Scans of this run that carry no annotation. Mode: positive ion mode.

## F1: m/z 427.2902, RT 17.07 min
109.0948:11 112.0722:15 133.1075:8 280.1459:56 281.1421:17 308.1343:31 337.2502:8 355.2619:100 356.2686:67 368.2786:19 373.2652:38 391.3013:11 409.3058:9 425.2225:8

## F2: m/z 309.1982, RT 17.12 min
91.0505:57 130.0686:70 131.0657:58 133.0922:66 143.0780:74 196.1615:47 257.2027:43 275.1800:70 281.1304:79 290.1602:64 292.1565:100 293.0152:63 293.1904:46 307.2177:61

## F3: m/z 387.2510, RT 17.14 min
94.0676:4 97.0611:4 103.0642:4 105.0624:5 109.0960:5 115.0489:4 119.0819:4 260.1755:4 311.2013:21 333.2175:9 351.2258:17 369.2417:100 370.2394:41 387.2492:18

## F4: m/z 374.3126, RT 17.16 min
95.0815:9 100.0682:11 105.0745:12 107.0801:10 109.0974:6 119.0809:8 121.1001:10 321.2513:8 339.2694:25 340.2697:9 354.2641:7 355.2703:25 356.2924:100 357.2948:21

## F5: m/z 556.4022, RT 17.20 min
95.0848:17 108.0439:23 281.0780:12 301.2323:16 355.2564:12 367.2592:13 371.2454:24 372.2271:14 495.3583:13 539.3775:100 540.3820:20 541.3891:30 554.3481:20 556.4034:54

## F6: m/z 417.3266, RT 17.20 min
105.0687:41 106.0632:29 109.1028:27 171.0594:20 270.0829:25 284.1424:21 301.0959:23 302.0949:65 338.1983:19 380.3017:23 381.3138:100 383.2867:20 399.3264:23 415.2903:25

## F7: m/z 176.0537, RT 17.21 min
91.0498:100 102.0447:38 103.0387:25 104.0632:27 105.0697:28 117.0545:46 122.0076:28 127.0335:29 135.0223:34 141.0712:37 165.8119:16

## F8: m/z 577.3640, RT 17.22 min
105.0615:5 332.1732:7 336.1474:6 352.1095:6 381.1169:6 418.2719:6 423.1293:8 500.3117:6 523.4146:12 541.4603:7 559.3682:6 561.2383:5 574.3808:7 577.3707:100

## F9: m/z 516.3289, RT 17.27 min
108.0458:25 126.0513:9 128.1049:5 480.3004:4 483.3913:68 498.3178:7 501.4012:100 502.4060:5 516.3299:36

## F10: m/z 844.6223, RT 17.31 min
321.2509:9 339.2690:19 340.2618:8 361.2327:8 368.2906:6 399.1988:6 414.2893:41 415.3055:30 416.3046:12 432.3260:16 433.3141:13 450.3227:100 451.3170:47 452.3183:8

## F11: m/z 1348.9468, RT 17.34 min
414.2996:81 415.3016:25 416.3025:3 432.3102:56 433.3121:16 450.3208:73 451.3250:23 452.3269:4 899.6359:100 900.6378:59 901.6396:19 902.6449:4

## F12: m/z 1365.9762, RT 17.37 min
414.2981:32 415.3001:7 432.3081:35 433.3131:8 450.3205:100 451.3236:31 452.3237:6 472.3026:9 899.6337:35 900.6332:23 901.6309:7 916.6616:21 917.6629:14 921.6187:4

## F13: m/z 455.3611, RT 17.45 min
99.0851:11 105.0681:18 119.0772:10 121.0939:8 275.2176:9 325.2478:10 343.2707:10 383.2925:26 384.3119:9 401.3034:18 402.3031:11 417.3133:17 437.3486:100 438.3480:31

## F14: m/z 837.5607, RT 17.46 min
365.2181:27 374.2123:16 388.1715:27 388.2849:26 389.1809:20 414.3007:48 432.3243:20 450.3167:100 463.3094:22 467.2350:14 496.3433:17 538.3206:22 596.4547:18 837.5729:92

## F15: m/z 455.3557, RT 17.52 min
105.0656:24 107.0797:13 115.0704:13 117.0755:10 325.2301:11 339.2756:12 341.1769:11 383.3087:14 417.3074:11 437.3509:100 438.3548:14 439.3415:17 453.1640:16 453.3225:13

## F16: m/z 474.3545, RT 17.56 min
105.0665:31 117.0601:12 121.1009:15 133.0774:17 277.2214:12 299.2065:12 315.1762:23 437.3539:27 438.3545:16 439.3011:26 454.3545:27 455.3036:12 456.3491:75 472.3045:100

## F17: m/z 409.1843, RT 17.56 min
118.0611:4 266.1293:100 267.1277:21 294.1210:37 295.1219:12 308.0973:6 354.2871:6 355.2593:5 374.2820:4 375.3040:6 390.2418:5 391.2396:5 407.2527:6 409.1882:14

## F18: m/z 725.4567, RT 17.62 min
292.0720:5 321.2809:4 333.1962:16 396.3268:46 397.3277:7 398.3342:5 412.3260:9 414.2802:6 441.3560:4 478.3434:4 524.3712:4 551.4030:8 723.4456:5 725.4550:100

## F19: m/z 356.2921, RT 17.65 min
95.0422:7 105.0654:15 106.0719:7 107.0818:25 109.0983:6 135.0979:7 260.2097:8 321.2579:14 322.1478:7 326.1812:6 339.1382:8 339.2750:22 354.2120:10 356.2914:100

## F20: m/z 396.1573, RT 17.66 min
103.0458:2 105.0690:5 121.0264:3 130.0655:2 144.0768:2 246.0824:2 274.0824:3 292.1012:13 293.0951:2 341.2760:3 357.2876:2 358.2980:5 394.2892:2 396.1564:100

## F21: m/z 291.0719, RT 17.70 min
91.0451:86 102.0450:94 105.0831:86 109.0060:100 109.9299:22 115.0558:16 120.0661:92 134.0792:44 137.0592:90 143.0682:76 144.0765:72 157.0770:44 289.3427:10

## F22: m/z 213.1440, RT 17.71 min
91.0539:4 92.0580:4 94.0670:5 95.0530:5 96.0757:9 104.0556:7 107.0608:21 109.0704:6 115.0505:17 116.0592:4 121.0735:93 122.0810:100 123.0838:5 135.0909:6

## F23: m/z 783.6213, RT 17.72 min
339.2744:36 356.2979:93 357.2956:35 374.2993:41 381.1651:17 392.1922:21 392.3163:100 393.2154:26 393.3001:24 394.2732:26 432.2550:16 500.3582:16 545.3265:23 737.5985:16

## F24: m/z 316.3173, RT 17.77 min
99.0711:2 105.0336:2 117.0576:2 118.0275:2 120.0445:3 133.0965:2 252.0500:2 258.1522:3 265.2289:3 283.2050:2 287.1437:3 303.1021:2 314.1517:3 316.3193:100

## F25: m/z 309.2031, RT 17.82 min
93.0793:25 105.0740:60 107.0473:21 121.0979:27 128.0437:34 177.0575:39 261.1569:31 264.0866:26 264.1950:24 267.9020:37 271.1697:34 275.1855:44 291.1799:100 306.0822:31

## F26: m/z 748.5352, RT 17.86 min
299.2620:4 307.1948:4 332.1902:3 365.2563:6 423.2784:6 682.4659:3 713.4969:21 714.5125:16 715.5196:3 731.5201:27 732.5302:13 733.5314:6 746.5118:7 748.5401:100

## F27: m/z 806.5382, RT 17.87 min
298.0695:43 316.1331:30 358.1204:36 377.2333:96 378.2409:38 379.2221:65 381.2561:41 433.2713:35 437.2554:37 453.2872:42 459.2670:40 523.3680:49 611.3961:32 806.5322:100

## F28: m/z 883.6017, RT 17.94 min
133.0842:5 270.0873:4 326.0961:4 350.1842:5 418.3200:4 419.3940:5 453.2989:100 454.2989:97 455.3024:26 456.2935:5 457.2832:10 541.4030:10 556.3917:7 638.4222:6

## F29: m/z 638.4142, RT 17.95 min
391.1584:4 440.3113:13 468.3368:7 469.3517:4 508.7576:3 539.3834:11 540.3665:7 542.3753:5 556.3831:100 557.3896:49 558.3838:6 635.3954:4 636.2913:5

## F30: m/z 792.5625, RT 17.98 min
105.0712:15 331.1877:19 363.2115:19 387.3481:15 416.0966:15 444.6568:19 452.1284:17 453.2992:54 510.3121:18 591.3470:20 757.5144:21 758.5568:26 775.5341:15 792.5684:100

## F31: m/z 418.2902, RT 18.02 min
95.0376:26 97.0059:25 105.0782:32 272.1073:23 277.1450:22 300.1306:23 302.1054:100 302.2294:28 309.0775:25 329.1743:22 365.3342:28 384.1721:27 401.3503:22 416.3121:25

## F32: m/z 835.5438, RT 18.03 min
150.0342:10 309.0627:9 336.1740:9 365.2158:27 387.2074:13 441.2058:13 565.3273:27 566.3230:10 590.3938:12 604.5884:9 726.6763:11 752.8140:10 801.5482:23 835.5480:100

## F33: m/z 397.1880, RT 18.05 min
98.0885:4 105.0742:4 106.0744:4 277.2137:6 280.1452:100 281.1449:34 308.1361:23 309.1410:4 310.1800:4 334.2745:5 378.2408:3 395.2259:5 395.3413:4

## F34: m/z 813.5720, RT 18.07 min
100.0387:21 361.2396:100 362.2543:60 371.0865:25 444.2621:25 492.2544:22 514.3364:45 515.3378:24 546.2206:21 572.4055:23 653.4490:20 654.4507:32 655.4380:24 681.2745:26

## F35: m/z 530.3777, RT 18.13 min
99.0894:37 105.0717:35 297.2158:27 321.2560:29 327.2091:29 339.2717:68 340.2661:31 396.2982:44 397.2847:64 414.3001:32 494.3625:60 495.3485:29 512.3887:42 515.3818:100

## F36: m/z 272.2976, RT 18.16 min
88.8966:88 103.0327:71 105.0607:59 111.0701:100 123.0700:90 135.9540:35 141.0058:24 175.0392:84 251.0426:96 252.3127:39 256.1187:53 257.1941:67 270.0681:98 270.7470:33

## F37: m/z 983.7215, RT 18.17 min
100.0695:14 456.3501:66 457.3519:46 474.3595:32 475.3566:14 492.3656:93 493.1969:16 493.3506:100 494.3605:26 513.3307:21 514.3511:46 536.3059:16 545.3132:15 565.2474:15

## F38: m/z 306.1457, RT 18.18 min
91.0524:8 105.0787:6 129.0689:6 130.0612:6 142.0661:6 143.0681:7 175.0853:4 264.1912:6 271.1638:9 287.1940:14 288.2140:5 304.1880:5 304.2926:5 306.1472:100

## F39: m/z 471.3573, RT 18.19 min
105.0682:28 107.0711:21 128.0492:11 283.1782:12 309.2567:39 328.1134:11 335.2208:11 337.2473:20 355.2574:100 373.2665:31 382.3188:12 435.3318:15 436.3268:19 453.3512:54

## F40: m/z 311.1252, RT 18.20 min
91.0507:90 97.0374:32 97.0742:34 105.0665:100 107.0691:32 119.0951:37 133.1003:32 191.0246:37 239.1227:33 259.1997:33 260.1841:34 268.2536:32 277.1637:46 281.0663:59

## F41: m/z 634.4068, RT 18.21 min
109.0941:16 132.0620:16 272.2943:14 280.1080:18 355.2666:14 379.2516:20 407.2746:13 570.1635:15 599.3600:22 600.3782:31 617.4106:18 618.3889:14 632.3734:14 634.4050:100

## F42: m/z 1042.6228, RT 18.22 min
369.3109:17 371.3242:11 375.2022:18 388.2307:15 400.2915:13 452.2870:15 470.2889:13 471.3263:12 493.3501:20 494.3319:15 500.3754:14 514.3592:13 515.3361:12 1042.6201:100

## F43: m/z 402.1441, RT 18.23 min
105.0634:24 108.0405:17 122.0830:16 181.0784:39 237.0901:16 261.0486:17 275.2103:17 288.0761:16 329.1404:25 351.2349:15 356.1374:100 367.2335:20 385.2790:31 400.3461:15

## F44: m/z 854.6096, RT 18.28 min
339.2644:15 340.2710:7 410.3051:8 413.2616:100 414.2709:25 428.3141:23 429.3178:27 446.3178:14 447.3218:11 464.3354:79 465.3381:65 466.3356:31 803.5369:34 804.5487:10

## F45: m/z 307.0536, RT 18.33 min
93.0643:32 109.0957:32 115.0487:41 129.0530:33 130.0437:32 141.0624:35 143.0669:62 229.0388:100 252.1296:33 257.0289:47 274.1357:38 275.0696:50 289.0833:39 289.2273:85

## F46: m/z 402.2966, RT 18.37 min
105.0617:72 111.0088:56 126.0852:57 147.1178:57 275.7701:56 277.2634:63 288.0786:69 314.2715:72 319.2479:100 339.2314:96 356.1385:60 358.2805:59 367.2850:65 383.2017:60

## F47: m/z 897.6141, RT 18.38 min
365.1509:13 373.2920:19 434.1532:14 460.3023:100 461.3002:84 462.3192:13 463.3210:12 480.1701:13 511.2858:18 528.3362:17 550.3265:14 557.2393:12 613.1101:15 751.3203:12

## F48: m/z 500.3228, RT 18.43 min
107.0732:14 110.0584:100 260.1348:8 264.1154:13 283.1707:17 303.2360:7 355.2595:8 359.1697:7 367.1799:9 368.3706:7 427.3216:27 445.3230:11 482.3075:9 498.3014:14

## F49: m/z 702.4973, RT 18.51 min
318.1509:4 415.2477:4 429.1608:4 485.2947:4 503.3061:7 537.3287:4 538.3264:4 669.4869:10 682.4982:6 685.4782:30 686.4724:14 687.4792:7 700.4902:4 702.4968:100

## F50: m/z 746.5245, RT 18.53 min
315.0703:9 316.3083:4 387.1505:5 412.2290:5 437.3094:5 547.3428:14 548.3456:5 713.4882:19 714.5085:7 729.4844:27 730.5075:21 731.4829:9 744.4819:9 746.5222:100

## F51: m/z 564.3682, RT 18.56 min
103.0439:17 121.0607:47 161.1263:17 306.1091:22 335.2229:22 340.2126:18 359.1795:16 395.1104:17 414.2848:17 490.2414:17 547.3451:100 561.3547:68 562.3499:42 564.3679:92

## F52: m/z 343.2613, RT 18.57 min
91.0573:16 95.0922:17 98.9753:43 103.0474:14 105.0653:19 109.1052:15 121.0639:75 283.2462:17 284.1618:26 285.1678:13 297.1616:13 326.1814:100 341.1565:22 343.2642:96

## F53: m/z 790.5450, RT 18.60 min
107.0878:9 293.0910:8 341.1112:8 397.2526:9 401.2766:14 413.2593:26 414.2594:14 452.1981:7 582.3901:7 591.3508:14 773.5057:22 774.5372:7 775.5120:10 790.5463:100

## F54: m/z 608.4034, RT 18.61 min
105.0627:27 272.2927:50 329.0073:22 336.2509:38 343.2536:23 361.2444:23 380.0905:23 401.2628:31 425.8417:24 437.0866:26 518.3043:22 566.1332:23 574.3361:22 591.3711:100

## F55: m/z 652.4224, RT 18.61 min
120.0715:56 130.0441:27 261.1535:33 272.2867:41 296.2223:28 326.1381:32 337.2020:31 379.2676:27 413.2719:33 537.4858:33 617.3719:28 635.3994:100 637.4003:29 650.4097:47

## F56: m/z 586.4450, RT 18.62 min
130.0536:15 272.2881:19 289.2491:16 316.1416:14 371.2294:50 372.2259:18 404.1796:19 413.2527:16 441.2162:14 490.4085:14 551.4150:100 552.4125:25 569.4509:14 586.4473:41

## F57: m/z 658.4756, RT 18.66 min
109.0972:9 133.0839:4 270.0295:10 309.1893:4 315.2550:9 371.2204:4 391.2895:3 459.2737:11 553.3881:4 597.4278:4 641.4440:74 642.4490:37 643.4517:7 658.4727:100

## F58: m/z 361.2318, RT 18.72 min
101.0556:9 105.0740:19 107.0434:7 137.0686:7 173.0572:7 274.1693:7 281.2151:8 282.2312:8 299.2337:57 318.2136:8 339.0394:8 341.1857:8 343.2273:36 361.2340:100

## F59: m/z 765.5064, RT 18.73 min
268.2698:7 305.2340:8 361.2387:8 365.2126:16 366.2110:7 373.1959:5 375.2066:7 377.2123:16 399.1443:6 429.2500:6 465.2300:6 565.3375:9 763.5547:9 765.5064:100

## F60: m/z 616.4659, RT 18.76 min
109.1060:9 117.0893:27 292.2265:10 309.2271:16 349.2583:20 358.2782:10 361.2069:12 407.3033:9 413.2555:13 415.2540:19 597.4152:14 599.4351:100 600.4507:35 614.4307:25

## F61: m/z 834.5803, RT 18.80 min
109.1045:12 262.1152:10 365.3372:10 379.2326:11 388.1448:12 407.2931:10 413.2718:12 415.2511:12 431.2780:14 451.2099:15 536.2051:11 625.3876:13 818.5352:16 834.5853:100

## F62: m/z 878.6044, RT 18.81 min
109.1016:83 310.1977:99 349.2454:59 350.2648:58 363.2804:56 426.9903:62 429.2239:49 435.2570:54 470.4028:71 495.4308:49 546.2296:49 668.2489:56 816.2860:50 863.5851:100

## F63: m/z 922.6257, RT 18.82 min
121.9161:62 320.1752:71 339.2489:71 341.1360:60 360.1651:62 391.1404:63 410.1992:89 449.1458:71 500.3100:63 557.3792:68 669.4149:100 687.2550:76 699.7158:76 721.2776:65

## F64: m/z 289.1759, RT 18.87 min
91.0539:16 97.0089:10 105.0646:11 113.0254:10 118.0715:7 126.0403:9 126.0932:9 158.1376:9 173.1695:8 195.0256:10 228.1336:10 269.2598:10 272.1419:9 289.1751:100

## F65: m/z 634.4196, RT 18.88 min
95.0723:11 289.1822:23 291.1936:11 294.1778:12 307.3384:12 369.1115:11 415.2375:22 423.1635:16 431.1467:11 512.3136:20 617.3807:100 618.4048:24 631.3749:11 634.4128:96

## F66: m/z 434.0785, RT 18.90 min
300.0589:29 302.0663:13 328.0520:76 329.0591:14 330.0706:18 346.0674:21 374.0763:12 392.0723:53 393.0691:15 402.0566:15 416.3076:12 420.0613:100 421.0706:25 434.0827:49

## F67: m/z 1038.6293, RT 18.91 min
272.1869:6 357.1799:13 371.2432:13 372.2239:8 381.2470:7 384.2102:7 425.2571:6 428.2320:7 442.2711:6 524.3256:8 541.3141:13 542.3407:7 570.3596:6 1038.6346:100

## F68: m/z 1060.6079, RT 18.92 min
349.1882:2 541.3105:18 542.3281:6 543.3222:3 556.3207:2 573.1967:2 583.3772:3 669.3330:3 725.3001:2 787.6022:2 883.3268:3 989.5197:3 1016.6035:5 1060.6149:100

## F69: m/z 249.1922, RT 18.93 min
91.0583:29 94.9944:11 97.0593:12 101.0390:12 105.0249:26 109.0609:30 112.8942:10 113.0122:68 119.0728:40 130.0381:100 133.9726:13 136.0629:32 140.0475:17 149.1266:22

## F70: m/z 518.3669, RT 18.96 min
105.0696:13 116.0576:11 270.0760:25 288.0818:20 289.2140:33 333.2327:15 335.2475:13 359.2017:12 435.3376:11 439.2968:10 483.3298:100 484.3388:24 485.3495:11 516.3198:13

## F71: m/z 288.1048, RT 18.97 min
92.0507:12 93.0529:12 95.0806:13 96.0397:12 99.0242:78 105.0673:31 108.0807:12 109.0887:14 126.0362:100 159.1677:13 258.0688:13 280.1891:12 286.0997:13 286.3153:20

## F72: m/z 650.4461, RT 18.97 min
105.0615:9 289.2205:8 314.3124:9 333.2449:10 369.0781:8 531.2954:8 571.3600:11 615.4127:88 616.4127:56 618.4030:12 633.3948:7 634.2921:6 648.3808:10 650.4386:100

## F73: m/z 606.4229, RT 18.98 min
105.0653:16 133.0619:14 270.0291:9 275.2393:6 289.2103:9 315.2237:12 333.2524:12 377.2572:9 403.2773:5 439.3028:7 571.3766:100 572.3889:15 573.3799:11 604.4412:6

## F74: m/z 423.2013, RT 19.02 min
185.0706:10 280.1435:100 281.1475:14 308.1399:33 309.1267:6 335.2654:3 337.2801:10 353.2762:6 354.2860:4 355.3022:13 371.2841:11

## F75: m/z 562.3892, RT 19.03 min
289.2151:40 290.2306:21 295.2356:14 314.2998:18 333.2396:30 391.2649:16 427.1018:14 440.2147:15 473.2451:19 527.3572:100 528.3655:21 529.3345:17 559.3387:15 560.4011:21

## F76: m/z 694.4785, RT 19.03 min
291.2437:17 355.1435:25 361.2510:26 417.2533:18 430.2892:25 462.4847:23 608.4231:21 644.3859:19 656.2812:19 659.4352:100 660.4327:52 661.4959:22 675.4111:39 692.4697:18

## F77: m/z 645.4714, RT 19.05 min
101.0559:6 118.0832:5 154.0856:5 329.2347:5 331.1925:4 335.0527:12 436.2077:4 442.1324:5 500.2063:5 532.2991:4 627.4128:5 628.4611:4 643.3275:4 645.4747:100

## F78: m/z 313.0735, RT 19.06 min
97.0937:3 100.0750:4 105.0346:8 128.0614:3 168.0221:3 269.0425:8 270.0490:4 296.2941:78 297.0411:7 297.2986:20 298.0523:32 299.0723:4 300.0848:4 313.0732:100

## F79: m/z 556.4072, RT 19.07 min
95.0790:30 107.0878:41 109.0924:29 110.1067:17 119.0877:26 143.0949:17 278.1450:19 303.2269:100 304.1171:16 304.2387:17 333.2285:30 337.2478:17 361.2351:18 554.3195:22

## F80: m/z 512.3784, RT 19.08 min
106.0645:79 155.0864:51 268.1223:53 293.2336:44 294.1107:41 340.2810:44 341.2568:71 384.0907:48 422.1998:43 439.3089:60 494.3204:51 495.3490:44 509.1940:42 510.3351:100

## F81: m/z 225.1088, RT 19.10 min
92.0473:4 93.0702:4 95.0819:5 104.0576:6 107.9028:7 114.0459:6 115.0523:100 116.0510:35 129.0661:5 130.0739:4 140.0516:11 141.0552:10 170.0774:4 179.0568:5

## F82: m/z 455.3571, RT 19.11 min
99.0883:20 107.0841:8 133.0920:7 315.2240:10 319.1901:7 321.2574:11 383.2970:67 384.3013:15 401.2973:25 402.3119:18 419.3273:19 437.3498:100 438.3571:30 439.3666:12

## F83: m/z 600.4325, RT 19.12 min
121.0596:21 343.0847:22 361.2228:20 383.2971:67 384.2909:25 406.1667:18 437.3438:19 460.9990:25 511.2709:25 544.2490:19 555.8448:23 583.3843:49 586.1307:20 600.4243:100

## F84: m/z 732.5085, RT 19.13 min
97.0661:5 313.2214:5 324.2308:6 325.1281:6 371.2418:7 378.2213:5 385.2095:5 391.2164:6 403.2419:6 411.1849:7 419.2132:5 439.2079:6 559.3783:6 732.5111:100

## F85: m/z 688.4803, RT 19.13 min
270.0431:8 346.1575:7 366.1780:11 377.2507:11 381.2523:8 385.1893:9 393.3243:7 410.2731:7 442.2477:8 495.3433:14 503.3259:9 671.4468:11 673.1956:8 688.4819:100

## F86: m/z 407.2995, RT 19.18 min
105.0739:54 115.1098:28 237.8904:26 263.2309:31 275.1871:26 285.2376:26 353.2401:66 355.2723:37 356.2532:44 369.2592:28 371.2518:100 372.2673:47 373.2629:39 389.2633:35

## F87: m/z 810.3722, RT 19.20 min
345.1471:6 353.2748:6 363.1592:8 432.1859:10 443.2832:7 449.1936:6 495.3507:100 496.3586:31 517.2296:14 535.2257:6 604.2635:7 708.2993:7 793.3577:9 810.3776:12

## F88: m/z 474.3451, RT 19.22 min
105.0647:13 107.0738:18 117.0658:15 119.0810:15 121.0612:14 135.0819:28 289.2132:17 309.1723:12 339.2646:21 361.2260:25 437.3516:100 438.3566:44 439.3118:34 455.3409:19

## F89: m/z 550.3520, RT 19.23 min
95.0811:3 105.0590:3 107.0825:4 384.3586:4 435.3343:5 436.3408:3 495.1022:3 497.3148:4 514.3414:6 532.3393:19 533.3487:5 534.3304:4 548.3408:3 550.3493:100

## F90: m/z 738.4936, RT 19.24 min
361.2310:11 373.1338:6 401.2421:7 405.2205:7 408.1566:7 424.3275:8 444.2812:7 489.3975:7 495.3473:13 703.4632:41 704.4624:15 735.3931:8 736.4639:17 738.4997:100

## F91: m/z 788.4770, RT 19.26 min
105.0690:100 113.0962:16 297.2580:15 353.2245:19 443.2697:28 455.3654:23 477.2321:16 478.1233:17 673.3896:15 771.4542:15 772.4444:19 773.5223:74 774.5424:23 788.4818:80

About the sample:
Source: Bacillus velezensis
MS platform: micrOTOF-Q II
Preparation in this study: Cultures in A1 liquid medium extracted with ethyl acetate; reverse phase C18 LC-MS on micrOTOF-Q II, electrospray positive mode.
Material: bacterial culture extract
Method: C18 reverse phase, ESI positive, micrOTOF-Q II
Insecticidal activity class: C
Medium: A1 liquid medium
Extract: ethyl acetate
Dataset: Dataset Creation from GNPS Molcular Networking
